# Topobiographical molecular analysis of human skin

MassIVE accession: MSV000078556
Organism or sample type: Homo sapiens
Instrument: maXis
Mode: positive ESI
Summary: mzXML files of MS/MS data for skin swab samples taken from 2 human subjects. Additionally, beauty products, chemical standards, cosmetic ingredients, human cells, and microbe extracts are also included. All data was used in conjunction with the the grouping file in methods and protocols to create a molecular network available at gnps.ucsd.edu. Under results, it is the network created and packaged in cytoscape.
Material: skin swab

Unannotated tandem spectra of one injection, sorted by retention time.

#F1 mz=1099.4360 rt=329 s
strong (>30%): 119.0829 237.1308 273.1644 353.2224 417.2491 739.3249 740.3312 799.3459 800.3526 859.3681 919.3936 979.4313 1039.4263 1096.5029 1097.5135
medium (5-30%): 134.0997 149.0984 187.1054 209.1357 261.1609 619.2840 729.8037

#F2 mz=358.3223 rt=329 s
strong (>30%): 105.0324 163.0747 322.3086
medium (5-30%): 119.0873 127.1135 147.0469 164.0780 169.0669 172.0450 179.0596 187.0455 192.0987 201.1474 217.1278 249.0723 292.3024 318.1689 323.1925 323.3100 326.1731 342.2354 356.2823

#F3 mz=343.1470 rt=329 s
strong (>30%): 105.0331 163.0744
medium (5-30%): 95.0865 97.1036 109.0632 131.0824 164.0787 167.0719 179.1102 183.1290 184.1312 197.1075 211.1255 223.1364 228.1297 249.0943 259.1758 281.1244 282.2788 305.1758 305.2140 313.1179

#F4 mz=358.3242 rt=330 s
strong (>30%): 105.0318 163.0737 322.3089
medium (5-30%): 106.0369 121.0983 147.0782 149.0600 149.1008 150.1319 239.2416 240.2377 256.2554 263.1341 282.2822 293.2962 298.2964 320.2362 321.2341 323.2549 323.3143 340.3114 341.3220

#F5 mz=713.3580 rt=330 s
strong (>30%): 98.9757 202.1214 213.1443 214.1382 229.0765 231.1243 247.1317 255.1712 263.1613 267.1585 273.1703 369.7317 401.2343 449.3041 467.2972 495.2510 541.3336 609.3658 675.3842 709.4198 711.2477 711.4167

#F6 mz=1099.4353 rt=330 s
strong (>30%): 143.0843 144.0868 145.1014 213.1243 245.1325 248.1516 261.1544 417.2484 477.2611 559.2625 679.3021 680.3309 739.3375 801.3495 859.3687 919.3981 920.3896 979.4110 1039.4503 1094.5031 1095.4941 1096.5012

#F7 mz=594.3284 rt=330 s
strong (>30%): 337.1037
medium (5-30%): 91.0512 175.0701 189.1259 191.1052 203.0212 221.0800 227.0708 227.1358 232.1228 291.1595 311.1248 335.2188 338.1053 339.1147 365.1926 399.1899 461.3011 591.3524 592.2852 592.3492 594.3370

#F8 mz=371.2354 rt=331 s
strong (>30%): 125.0934 127.1115 171.1005 189.1116 227.1263 369.2547
medium (5-30%): 107.0861 111.0781 126.0988 151.1104 153.0867 159.1101 161.1353 190.1143 193.1113 221.1472 252.0999 268.2640 297.0992 310.0156 330.2974 350.1830

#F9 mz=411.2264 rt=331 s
strong (>30%): 107.0868 110.0574 122.9806 123.0776 125.0974 141.1121 142.0797 162.1059 193.1666 209.1110 233.1812 235.1343 239.1328 255.1522 258.0504 273.2334 289.1749 297.1026 342.1451 362.1884 393.2774 399.0470

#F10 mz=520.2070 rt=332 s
strong (>30%): 105.0322 149.0584 193.0823 293.1005 337.1286
medium (5-30%): 106.0508 117.0910 124.9983 141.0908 149.1373 150.0625 163.0746 184.0724 205.1231 209.1173 211.1780 294.1064 338.1311 349.2424 376.2401 469.3297 518.3189

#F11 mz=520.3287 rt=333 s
strong (>30%): 149.0587 163.0745 184.0729 293.0984
medium (5-30%): 105.0333 124.9987 141.0885 155.1080 164.0777 185.0787 193.0803 199.1336 211.1492 211.1752 276.2025 279.2242 337.1172 360.2726 427.1886 441.0697 487.3381 502.3279

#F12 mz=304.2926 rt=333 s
strong (>30%): 91.0531 123.0776 125.0952 127.0731 134.0950 147.0517 158.0536 166.0891 183.0985 215.0732 219.1686 231.1001 235.1374 237.1630 253.0447 257.1091 260.1947 261.1030 271.1637 285.2780 286.2806 289.1885

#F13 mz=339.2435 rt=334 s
strong (>30%): 337.1030
weak (<5%): 211.1463 337.2310

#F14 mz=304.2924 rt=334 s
strong (>30%): 91.0525 109.0690 113.0624 118.0957 123.0811 143.0827 145.0838 159.1151 162.1414 163.0794 179.0889 191.1025 204.0850 219.1380 235.8697 242.0718 265.2444 271.1670 274.2269 275.1396 285.2762 296.1474

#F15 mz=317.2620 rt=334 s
strong (>30%): 105.0330 149.0583 150.0622
medium (5-30%): 119.0873 123.1195 125.0930 133.0989 151.0641 161.1404 167.1439 169.1548 180.1468 191.1355 225.1307 229.0886 239.0467 263.2372 279.1914 281.1711 281.2481 297.2970 298.3036

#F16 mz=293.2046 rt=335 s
strong (>30%): 95.0493 125.0974 147.0772 149.0924 151.1092 163.1122 177.1277 205.1214 223.1313 247.1662 275.1693 275.1985 291.1914
medium (5-30%): 117.0702 127.1103 145.1034 166.0635 171.1008 173.1342 183.1021 193.1201 265.9475

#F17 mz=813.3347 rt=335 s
strong (>30%): 92.0595 105.0739 111.0420 119.0928 121.0640 131.0901 144.0893 155.0817 181.1044 208.0750 209.1327 251.1797 291.0646 339.2057 358.1488 457.2195 481.7924 514.2567 589.7913 633.3867 648.2284 809.4898

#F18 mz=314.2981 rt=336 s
strong (>30%): 105.0323 149.0588
medium (5-30%): 139.1118 150.0620 268.2675 294.2111 296.2947 312.3224
weak (<5%): 99.0786 106.0358 107.0868 128.1062 177.0831 221.1925 227.1638 250.8861 261.2573 274.1775 282.0953 282.1420 294.2515 298.3042

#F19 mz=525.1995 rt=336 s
strong (>30%): 95.0846 109.0628 109.0993 132.8731 141.0862 159.1202 185.0605 195.1355 195.1780 203.1432 213.1677 286.1806 305.1046 306.1005 362.1824 365.2347 389.2310 412.7457 467.3277 482.1438 511.3107 523.2612

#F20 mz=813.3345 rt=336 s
strong (>30%): 107.0869 117.0686 119.0858 145.0958 157.1003 169.1006 178.0835 195.1113 197.1255 201.1250 209.1297 251.1826 252.1763 267.1843 431.2542 453.2271 467.9397 499.2888 513.2266 572.6848 633.2918 811.4624

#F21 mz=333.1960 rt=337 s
strong (>30%): 105.0324 149.0595
medium (5-30%): 106.0348 150.0625 151.0983 314.1849
weak (<5%): 107.0376 139.1127 167.1054 170.0948 187.1245 218.9569 219.2070 235.0979 252.0559 252.1253 252.7950 273.0594 279.2343 303.6704 316.2110 321.1906

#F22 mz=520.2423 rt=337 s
strong (>30%): 105.0342 163.0748
medium (5-30%): 107.0807 109.1001 117.0888 119.0874 184.0737 207.0681 221.1188 239.1306 265.1070 275.1694 312.6644 323.1820 341.2816 369.1281 424.4687 483.3134 504.2322 510.0033 517.3156 518.2997

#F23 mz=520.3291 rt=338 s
strong (>30%): 104.1070 105.0328 124.9984 163.0744 184.0718
medium (5-30%): 98.9830 105.1117 117.0922 127.1112 131.0824 179.0091 221.1151 222.1216 337.0999 353.1770 370.1350 485.3167 498.4878 502.3289 503.2207 503.3303 518.3127

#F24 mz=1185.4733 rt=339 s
strong (>30%): 705.3159 765.3455 825.3652 886.3896 945.4020 1005.4304 1065.4545 1066.4618 1126.4636 1181.5409
medium (5-30%): 217.1016 233.1379 247.1478 263.1374 281.1411 296.1649 827.3835 885.3856 1006.4254 1125.4763 1180.5388 1183.5143

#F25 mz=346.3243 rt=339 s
strong (>30%): 105.0351 106.0359 119.0505 149.0588 164.0798 310.3002 328.3207 329.3258
medium (5-30%): 103.0539 122.0695 157.0878 177.1255 191.0036 193.0368 208.9133 209.1165 249.1508 259.1791 269.1833 271.1572 282.1621 334.0842

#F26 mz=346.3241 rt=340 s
strong (>30%): 163.0731 328.3207
medium (5-30%): 91.0537 105.0328 107.0354 119.0481 145.0838 149.0576 150.0638 164.0760 165.0855 185.1659 261.1370 280.2577 283.0310 303.1934 305.2522 310.3099 311.3117 329.2504 329.3211 344.2254

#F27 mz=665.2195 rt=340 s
strong (>30%): 337.1054 351.1212
medium (5-30%): 125.0151 149.0232 167.1018 179.0862 265.1407 276.1232 293.1645 305.1783 319.1545 337.8485 338.1033 345.1858 352.1205 399.7264 466.1777 510.7531 627.3964 628.2631 630.3801 633.4666

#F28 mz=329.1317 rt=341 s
strong (>30%): 149.0589 163.0740
medium (5-30%): 91.0537 105.0323 105.0637 119.0489 164.0788 219.2069 285.2797 293.2082 327.3376
weak (<5%): 121.0458 137.0954 150.0760 155.1006 165.1603 179.1501 225.1635 281.1511 286.2804 296.2968 306.1804

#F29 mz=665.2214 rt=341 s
strong (>30%): 337.1028 338.1029 351.1192 352.1245
medium (5-30%): 142.0821 164.9968 221.1304 239.1297 275.2056 330.1963 335.2189 337.1568 339.1123 355.1768 428.7063 466.8305 474.1055 574.0176 660.7559 662.4048 663.3651 663.4136

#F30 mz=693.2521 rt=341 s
strong (>30%): 351.1190 365.1340
medium (5-30%): 105.0678 137.1234 143.0863 175.0860 179.0676 192.9870 221.1422 228.1202 322.1819 352.1259 366.1399 387.2603 405.2799 467.2588 533.3333 628.7019 664.2101 677.4647 690.4570 691.3130
